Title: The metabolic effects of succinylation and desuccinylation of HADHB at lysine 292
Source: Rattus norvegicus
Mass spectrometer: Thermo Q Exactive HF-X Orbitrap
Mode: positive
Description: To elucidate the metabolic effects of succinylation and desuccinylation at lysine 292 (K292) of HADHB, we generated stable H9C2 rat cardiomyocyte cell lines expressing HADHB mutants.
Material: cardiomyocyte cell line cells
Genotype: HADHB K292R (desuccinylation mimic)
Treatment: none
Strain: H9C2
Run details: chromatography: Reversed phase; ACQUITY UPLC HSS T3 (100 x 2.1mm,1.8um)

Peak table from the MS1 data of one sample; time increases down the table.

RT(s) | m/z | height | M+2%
76 | 94.104 | 1.2e6 | -
76 | 429.089 | 1.1e6 | -
77 | 85.077 | 5.3e6 | -
77 | 76.040 | 5.3e6 | -
77 | 217.048 | 3.4e6 | -
77 | 131.118 | 3.4e6 | -
77 | 96.042 | 2.5e6 | -
77 | 99.513 | 2.2e6 | -
77 | 291.907 | 2.2e6 | -
77 | 308.583 | 1.6e6 | -
77 | 171.138 | 1.6e6 | -
77 | 85.065 | 1.3e6 | -
77 | 350.987 | 1.2e6 | -
77 | 148.043 | 1.2e6 | -
77 | 756.866 | 1.1e6 | -
77 | 115.087 | 9.8e5 | -
77 | 149.096 | 9.3e5 | -
77 | 333.063 | 9.0e5 | -
78 | 348.070 | 5.8e6 | -
78 | 194.118 | 3.0e6 | -
78 | 214.087 | 1.5e6 | -
78 | 98.061 | 1.4e6 | -
78 | 615.160 | 1.3e6 | -
78 | 85.085 | 1.2e6 | -
78 | 348.857 | 8.9e5 | -
78 | 131.053 | 8.3e5 | -
78 | 405.009 | 1.2e6 | -
78 | 135.081 | 1.1e6 | -
78 | 149.016 | 8.5e5 | -
79 | 195.065 | 5.8e6 | -
79 | 173.985 | 4.1e6 | -
79 | 299.511 | 3.1e6 | -
79 | 203.139 | 1.3e6 | -
79 | 167.070 | 7.5e5 | -
79 | 164.127 | 7.4e5 | -
79 | 109.076 | 6.6e5 | -
80 | 248.032 | 2.9e6 | -
80 | 189.112 | 1.5e6 | -
80 | 142.123 | 9.9e5 | -
80 | 143.081 | 8.9e5 | -
80 | 95.061 | 7.4e5 | -
80 | 233.116 | 7.0e5 | -
80 | 166.074 | 6.6e5 | -
80 | 147.113 | 5.8e6 | -
80 | 645.131 | 4.2e6 | -
80 | 285.101 | 1.6e6 | -
80 | 176.066 | 1.6e6 | -
80 | 332.934 | 1.6e6 | -
80 | 116.995 | 1.5e6 | -
80 | 283.164 | 1.4e6 | -
80 | 369.351 | 1.2e6 | -
80 | 181.122 | 1.0e6 | -
80 | 136.056 | 9.6e5 | -
80 | 189.073 | 8.2e5 | -
80 | 167.998 | 7.5e5 | -
80 | 115.071 | 6.5e5 | -
81 | 226.123 | 8.1e6 | -
81 | 192.789 | 4.2e6 | -
81 | 183.110 | 2.8e6 | -
81 | 271.092 | 1.7e6 | -
81 | 288.679 | 1.1e6 | -
81 | 89.080 | 1.0e6 | -
81 | 112.896 | 1.0e6 | -
81 | 145.122 | 1.0e6 | -
81 | 111.985 | 1.0e6 | -
81 | 629.941 | 9.2e5 | -
81 | 183.101 | 8.0e5 | -
81 | 152.071 | 7.5e5 | -
82 | 452.252 | 5.1e6 | -
82 | 300.677 | 3.8e6 | -
82 | 381.214 | 3.7e6 | -
82 | 266.793 | 1.8e6 | -
82 | 294.181 | 1.3e6 | -
82 | 98.977 | 1.2e6 | -
82 | 96.045 | 1.1e6 | -
82 | 153.020 | 9.9e5 | -
82 | 75.057 | 8.6e5 | -
82 | 156.977 | 7.3e5 | -
82 | 156.066 | 6.0e5 | -
83 | 221.092 | 3.6e6 | -
83 | 186.118 | 2.6e6 | -
83 | 208.112 | 2.4e6 | -
83 | 189.124 | 2.3e6 | -
83 | 139.076 | 1.8e6 | -
83 | 203.082 | 1.3e6 | -
83 | 219.134 | 1.3e6 | -
83 | 214.025 | 9.5e5 | -
84 | 176.038 | 5.6e6 | -
84 | 253.950 | 3.4e6 | -
84 | 90.092 | 2.0e6 | -
84 | 119.090 | 1.9e6 | -
84 | 169.086 | 8.9e5 | -
84 | 217.156 | 6.6e5 | -
84 | 174.954 | 1.4e6 | -
84 | 237.978 | 9.1e5 | -
84 | 133.086 | 7.2e5 | -
84 | 127.050 | 7.2e5 | -
84 | 211.133 | 6.6e5 | -
84 | 91.028 | 6.0e5 | -
85 | 656.283 | 1.2e6 | -
85 | 275.934 | 7.2e5 | -
85 | 137.610 | 6.9e5 | -
86 | 206.040 | 9.8e5 | -
86 | 608.088 | 6.5e5 | -
86 | 389.884 | 6.3e5 | -
86 | 140.951 | 6.1e5 | -
87 | 151.097 | 6.2e6 | -
87 | 128.143 | 4.7e6 | -
87 | 101.072 | 1.7e6 | -
87 | 91.505 | 8.2e5 | -
87 | 286.791 | 2.9e6 | -
87 | 168.123 | 2.3e6 | -
87 | 340.064 | 1.4e6 | -
87 | 231.084 | 1.1e6 | -
87 | 189.053 | 9.1e5 | -
87 | 192.095 | 7.8e5 | -
88 | 389.132 | 1.8e6 | -
88 | 227.046 | 9.5e5 | -
88 | 429.683 | 9.3e5 | -
88 | 684.208 | 5.9e5 | -
89 | 234.957 | 5.0e6 | -
89 | 162.058 | 4.7e6 | -
89 | 218.985 | 2.0e6 | -
89 | 302.144 | 1.5e6 | -
89 | 247.129 | 1.3e6 | -
89 | 447.347 | 7.4e5 | -
89 | 123.040 | 7.2e5 | -
89 | 233.057 | 7.1e5 | -
89 | 287.458 | 6.4e5 | -
89 | 236.957 | 1.6e6 | -
89 | 119.036 | 1.1e6 | -
89 | 150.091 | 6.5e5 | -
89 | 549.973 | 6.2e5 | -
90 | 290.086 | 2.5e6 | -
90 | 200.766 | 8.1e5 | -
90 | 404.027 | 6.4e5 | -
91 | 113.964 | 4.3e6 | -
91 | 161.019 | 1.2e6 | -
91 | 139.497 | 1.0e6 | -
91 | 136.940 | 7.8e5 | -
91 | 122.548 | 7.3e5 | -
91 | 75.057 | 7.1e5 | -
91 | 229.027 | 6.4e5 | -
92 | 90.527 | 7.4e6 | -
92 | 94.046 | 2.6e6 | -
92 | 233.150 | 1.5e6 | -
92 | 249.126 | 1.3e6 | -
92 | 149.016 | 6.6e5 | -
92 | 447.119 | 6.2e5 | -
92 | 195.969 | 6.0e5 | -
92 | 144.102 | 5.9e5 | -
93 | 378.133 | 2.2e6 | -
93 | 167.056 | 9.1e5 | -
93 | 238.953 | 8.6e5 | -
93 | 163.124 | 7.1e5 | -
93 | 141.983 | 6.5e5 | -
93 | 190.071 | 6.0e5 | -
93 | 150.055 | 1.4e6 | -
93 | 684.198 | 7.5e5 | -
93 | 115.050 | 7.3e5 | -
93 | 224.092 | 6.8e5 | -
93 | 756.866 | 6.7e5 | -
93 | 113.071 | 6.6e5 | -
93 | 118.050 | 6.2e5 | -
94 | 519.136 | 1.8e6 | -
94 | 213.185 | 7.8e5 | -
95 | 81.521 | 6.0e6 | -
95 | 116.053 | 4.8e6 | -
95 | 331.002 | 2.7e6 | -
95 | 109.076 | 7.8e5 | -
95 | 149.132 | 6.2e5 | -
95 | 135.003 | 6.2e5 | -
96 | 355.070 | 1.8e6 | -
96 | 159.065 | 7.6e5 | -
96 | 635.141 | 6.0e5 | -
96 | 100.113 | 3.2e6 | -
96 | 593.157 | 9.8e5 | -
96 | 116.107 | 8.2e5 | -
97 | 88.510 | 6.8e5 | -
98 | 183.081 | 6.7e6 | -
98 | 158.013 | 1.3e6 | -
98 | 153.979 | 9.6e5 | -
98 | 310.114 | 8.0e5 | -
98 | 197.154 | 6.0e5 | -
99 | 85.077 | 2.3e6 | -
99 | 164.074 | 2.2e6 | -
99 | 252.997 | 8.7e5 | -
99 | 161.096 | 8.5e5 | -
99 | 97.515 | 6.4e5 | -
99 | 186.034 | 8.4e6 | -
99 | 199.169 | 3.9e6 | -
99 | 280.163 | 3.5e6 | -
99 | 100.510 | 9.8e5 | -
99 | 211.133 | 6.9e5 | -
99 | 102.120 | 6.8e5 | -
100 | 208.005 | 2.8e6 | -
100 | 88.113 | 9.8e5 | -
100 | 229.143 | 8.8e5 | -
101 | 94.104 | 1.4e6 | -
101 | 520.140 | 1.1e6 | -
